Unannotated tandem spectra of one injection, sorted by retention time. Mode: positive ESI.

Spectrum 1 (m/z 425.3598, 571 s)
strong (>30%): 314.1875 425.3597
medium (5-30%): 260.0194 299.1666 316.0887 355.2320 372.1443
weak (<5%): 191.1436 258.1239 260.1487

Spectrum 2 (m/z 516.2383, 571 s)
strong (>30%): 237.1264 251.0452 279.1712 293.1889 356.1089
medium (5-30%): 278.1698 349.2537 404.1090 412.1738 516.2360

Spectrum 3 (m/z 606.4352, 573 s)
strong (>30%): 322.1650
medium (5-30%): 276.1590 277.1648 304.1538 323.1689 434.2914 435.2880 606.4362
weak (<5%): 258.1506 388.2885

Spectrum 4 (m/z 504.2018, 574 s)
strong (>30%): 251.0468
medium (5-30%): 191.1433 252.0500 330.0992 334.1580 377.1895 430.2359 502.3364 502.4357 504.1991

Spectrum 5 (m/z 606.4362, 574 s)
strong (>30%): 322.1644
medium (5-30%): 258.1459 276.1584 280.1532 304.1537 323.1666 416.2852 434.2899 435.2917 546.4180

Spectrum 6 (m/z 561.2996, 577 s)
strong (>30%): 177.1638 189.1624 247.2053 251.0475 259.2416 282.2787 295.2087 310.3137 377.1883 394.3113

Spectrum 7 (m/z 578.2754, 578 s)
strong (>30%): 207.1381 356.1123 522.2132
medium (5-30%): 208.1399 251.0464 299.1624 355.2246 357.1187 466.1488 523.2157

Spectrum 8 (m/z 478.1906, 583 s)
strong (>30%): 284.2939 293.1915 366.3724
medium (5-30%): 181.1054 195.1165 199.9661 207.1185 223.1135 311.2052 367.3775

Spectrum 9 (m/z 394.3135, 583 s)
strong (>30%): 392.3882
medium (5-30%): 224.2023 238.2139 268.3003 275.2726 293.2864 310.3110 311.3118
weak (<5%): 177.1607 226.2180

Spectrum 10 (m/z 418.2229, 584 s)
strong (>30%): 167.9916 418.2251
medium (5-30%): 168.9921 169.9914 197.1295 224.0200 253.1825 297.1185 342.2254 416.4367

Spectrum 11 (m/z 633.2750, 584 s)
strong (>30%): 273.1060
medium (5-30%): 191.0263 234.1845 245.1107 274.1090
weak (<5%): 235.1905 246.1131 275.1016 285.1045 329.2105

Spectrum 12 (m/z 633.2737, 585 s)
strong (>30%): 273.1076
medium (5-30%): 223.0628 234.1838 241.0737 245.1097 274.1117 275.0975 521.2993 523.3222 630.5870

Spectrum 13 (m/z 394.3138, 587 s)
strong (>30%): 392.3888
medium (5-30%): 199.9634 217.1666 223.2039 227.1293 275.2759 294.2906 310.3109 311.3165 392.2987

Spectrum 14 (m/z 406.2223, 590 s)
strong (>30%): 167.9961 295.2031 404.2932 406.2215
medium (5-30%): 168.9940 170.0037 241.1992 265.1615 296.2051 322.2198

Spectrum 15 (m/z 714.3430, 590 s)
strong (>30%): 399.2678 400.2685 714.3414
medium (5-30%): 356.1142 401.2701 547.3583 575.5071
weak (<5%): 357.1111 368.2066 658.2856

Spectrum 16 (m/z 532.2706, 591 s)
strong (>30%): 239.1417 316.0828 476.2071 532.2723
medium (5-30%): 197.0974 240.1481 260.0199 295.2060 420.1451 477.2101

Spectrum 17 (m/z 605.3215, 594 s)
strong (>30%): 170.9699 181.0448 213.0155
medium (5-30%): 172.9672 191.1020 194.9277 221.1101 404.2124 437.1850 603.4561

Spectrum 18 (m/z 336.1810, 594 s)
strong (>30%): 167.9928 256.2633
medium (5-30%): 224.1287 333.2495 334.2312 336.1785
weak (<5%): 168.0307 236.0314 309.2148 333.3142

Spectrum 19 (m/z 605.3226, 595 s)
strong (>30%): 170.9696 181.0452
medium (5-30%): 182.0528 194.9268 213.0157 255.0645 396.1436 397.1465 546.2438 603.4599

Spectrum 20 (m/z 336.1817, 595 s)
strong (>30%): 256.2630
medium (5-30%): 167.9946 334.2370 334.3061 336.1792
weak (<5%): 169.9879 170.0219 195.0914 254.2413 316.2715

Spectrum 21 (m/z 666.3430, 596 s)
strong (>30%): 351.2680 666.3431
medium (5-30%): 352.2707 356.1134 499.3578 610.2803
weak (<5%): 189.1286 247.2041 337.2157 500.3619

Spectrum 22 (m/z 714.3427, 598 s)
strong (>30%): 399.2686 714.3452
medium (5-30%): 343.2019 356.1142 400.2697 401.2802 491.2968 547.3608 548.3592 575.4996

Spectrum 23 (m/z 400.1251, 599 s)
strong (>30%): 166.9863 201.9614 231.9396 398.3361
medium (5-30%): 167.9857 199.9634 200.9650 202.9715 233.9338 331.2262

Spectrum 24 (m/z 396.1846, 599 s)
strong (>30%): 199.9658 394.3465
medium (5-30%): 166.9860 200.9686 201.9603
weak (<5%): 165.9787 322.2636 323.2627 394.4737

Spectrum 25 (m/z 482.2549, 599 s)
strong (>30%): 167.9943 226.2168 254.2496 282.2795 479.2569
medium (5-30%): 168.9931 196.1709 253.2656 255.2453 480.2110

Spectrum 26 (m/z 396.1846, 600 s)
strong (>30%): 199.9655 394.3450
medium (5-30%): 166.9866 200.9670 201.9618
weak (<5%): 165.9789 322.2575

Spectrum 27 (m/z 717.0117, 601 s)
strong (>30%): 233.1770 267.0849 273.2060 557.2773 571.3997 572.4050 575.5001 603.5357 661.3452 715.4215

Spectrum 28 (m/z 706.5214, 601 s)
strong (>30%): 684.6452 685.6481 686.6470 706.5164
medium (5-30%): 215.1626 262.0732 282.9020 418.2108 425.3365 704.4504

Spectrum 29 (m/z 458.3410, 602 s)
strong (>30%): 220.1114
medium (5-30%): 221.1163 375.2466 458.3396
weak (<5%): 202.0799 222.1168 376.2485

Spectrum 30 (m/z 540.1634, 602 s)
strong (>30%): 291.0978 373.1771
medium (5-30%): 206.1906 282.2801 292.1033 293.0986 374.1850 375.1790
weak (<5%): 221.0206 538.3530

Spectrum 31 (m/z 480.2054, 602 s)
strong (>30%): 197.9486 198.1800 313.2204 480.2013
medium (5-30%): 219.2137 277.1967 295.2130 397.4268 478.3580 478.4310

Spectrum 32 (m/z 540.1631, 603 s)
strong (>30%): 291.0993 373.1763
medium (5-30%): 257.1089 259.1259 292.1059 293.0906 374.1807 375.1791
weak (<5%): 217.2019 538.3756

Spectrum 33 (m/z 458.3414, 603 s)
strong (>30%): 220.1126
medium (5-30%): 221.1133 375.2465 458.3413
weak (<5%): 180.1785 201.1646 223.1219 233.0542 279.2052 456.2611

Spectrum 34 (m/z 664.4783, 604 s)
strong (>30%): 552.3542 662.5038 664.4755
medium (5-30%): 295.2060 319.1704 327.0742 353.0919 431.1407 553.3527 583.3003

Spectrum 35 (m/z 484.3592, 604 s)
strong (>30%): 207.1167 220.1117
medium (5-30%): 221.1158 282.0333 482.4659 484.3562
weak (<5%): 222.1119 310.3095 426.1979 482.3209

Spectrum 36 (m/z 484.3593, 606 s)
strong (>30%): 207.1153 220.1114 484.3600
medium (5-30%): 191.1273 208.1199 209.1153 221.1136 296.2069 340.2973 464.3914

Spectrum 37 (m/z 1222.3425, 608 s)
strong (>30%): 355.0697 356.0716 371.1020 429.0884 445.1186
medium (5-30%): 299.0623 357.0678 359.0298 372.1000 430.0883

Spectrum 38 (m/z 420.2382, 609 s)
strong (>30%): 167.9932 420.2404
medium (5-30%): 168.9956 169.9878 220.0407 271.9779 344.2463 403.3332 417.2547 418.4142

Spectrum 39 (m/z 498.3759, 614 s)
strong (>30%): 207.1178
medium (5-30%): 175.1277 205.1015 256.2653 273.2170 282.2508 331.2882 417.3445 462.3891 495.4003

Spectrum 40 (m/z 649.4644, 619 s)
strong (>30%): 649.4625
medium (5-30%): 195.0649 213.0756 215.0496 535.3217 537.3374 538.3469 589.4575 647.4443
weak (<5%): 477.3225

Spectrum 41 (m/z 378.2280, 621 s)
strong (>30%): 167.9904 378.2267
medium (5-30%): 168.9989 204.0295 209.1284 279.8961 296.1496 298.3118 361.2318 376.2030

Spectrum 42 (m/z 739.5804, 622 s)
strong (>30%): 308.1491
medium (5-30%): 234.1476 244.1318 262.1436 272.1281 280.1521 288.1212 290.1379 306.1354 309.1499

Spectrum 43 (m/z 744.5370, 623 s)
strong (>30%): 744.5365
medium (5-30%): 253.1057 308.1496 572.3921 632.4082 684.5148 685.5151 742.5203
weak (<5%): 244.1317 290.1364

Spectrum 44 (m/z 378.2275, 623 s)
strong (>30%): 167.9929
medium (5-30%): 168.1031 168.9971 170.9903 179.0709 210.1415 213.0072 298.3068 331.1800 376.2856

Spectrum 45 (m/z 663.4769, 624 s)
strong (>30%): 211.0738 215.0439 227.1100 251.1079 257.2294 265.1208 305.1536 319.1620 661.4606 663.4739

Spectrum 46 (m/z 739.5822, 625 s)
strong (>30%): 308.1500 737.4728
medium (5-30%): 244.1354 251.0922 262.1444 280.1544 290.1374 306.1337 309.1523 326.1617

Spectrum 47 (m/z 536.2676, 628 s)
strong (>30%): 295.2096
medium (5-30%): 225.1302 296.2121 369.2821
weak (<5%): 207.1191 239.1453 251.0475 297.2013 313.2184 370.2842

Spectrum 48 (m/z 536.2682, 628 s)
strong (>30%): 295.2085
medium (5-30%): 225.1288 296.2110 313.2195 369.2816
weak (<5%): 239.1468 277.1985 279.2318 297.2076 370.2850

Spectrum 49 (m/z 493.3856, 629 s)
strong (>30%): 381.2603 493.3857
medium (5-30%): 269.1364 270.1375 382.2604 382.4027 490.4500
weak (<5%): 177.1582 202.1245 218.0949

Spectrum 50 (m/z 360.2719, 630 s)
strong (>30%): 360.2705
medium (5-30%): 358.3101
weak (<5%): 199.0772 208.0809 233.1196 242.1126 271.0789 298.9469 313.1980 358.1889

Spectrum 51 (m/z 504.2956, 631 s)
strong (>30%): 167.9942
medium (5-30%): 168.0352 168.9942 169.9914 221.2284 245.2257 263.2329 284.2921 414.3756
weak (<5%): 171.0246

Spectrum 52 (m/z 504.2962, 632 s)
strong (>30%): 167.9939
medium (5-30%): 168.9969 169.9912 245.2244 263.2348
weak (<5%): 189.1647 223.2325 246.2299 264.2401 502.4188

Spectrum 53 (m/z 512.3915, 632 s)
strong (>30%): 207.1171
medium (5-30%): 175.0123 224.2325 241.1027 254.2399 260.2464 282.2728 355.2074 377.1873 386.1549

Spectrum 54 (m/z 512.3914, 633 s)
strong (>30%): 207.1169
medium (5-30%): 208.1210 241.1076 253.2344 257.1072 284.2428 315.1826 392.1969 487.2795 510.3093

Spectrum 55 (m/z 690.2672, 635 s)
strong (>30%): 523.2798 524.2853
medium (5-30%): 233.1120 441.2015 525.2864
weak (<5%): 263.2348 319.0876 394.3106 526.2797 575.5059

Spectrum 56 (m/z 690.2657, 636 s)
strong (>30%): 523.2816 524.2816
medium (5-30%): 233.1110 441.2019 442.2097 525.2833 575.5016 659.4084 687.7623
weak (<5%): 192.0855

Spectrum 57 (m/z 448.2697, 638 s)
strong (>30%): 167.9943 448.2663
medium (5-30%): 168.9940 169.9912 207.1873 227.1738 235.1083 254.2614 331.1898 445.4536

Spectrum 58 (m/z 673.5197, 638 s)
strong (>30%): 177.0887 193.1190 265.1769 337.2331
medium (5-30%): 338.2351 353.2699 425.3137 497.3745 528.3619 576.5027

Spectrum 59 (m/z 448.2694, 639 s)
strong (>30%): 167.9946 448.2708
medium (5-30%): 168.0493 168.9922 169.9933 287.1568 301.3138 366.3829 429.4293 446.3760

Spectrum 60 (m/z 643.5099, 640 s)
strong (>30%): 177.0891 193.1204 337.2344 497.3784
medium (5-30%): 266.1878 338.2390 353.2757 504.2849 640.4202 641.3970

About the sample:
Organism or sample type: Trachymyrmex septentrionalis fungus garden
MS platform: maXis
Study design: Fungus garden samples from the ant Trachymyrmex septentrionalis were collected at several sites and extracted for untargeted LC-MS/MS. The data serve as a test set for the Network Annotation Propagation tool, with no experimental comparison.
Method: C18 reversed phase, ESI, maXis Q-TOF
Extract: dichloromethane/methanol
Material: fungus garden
Project: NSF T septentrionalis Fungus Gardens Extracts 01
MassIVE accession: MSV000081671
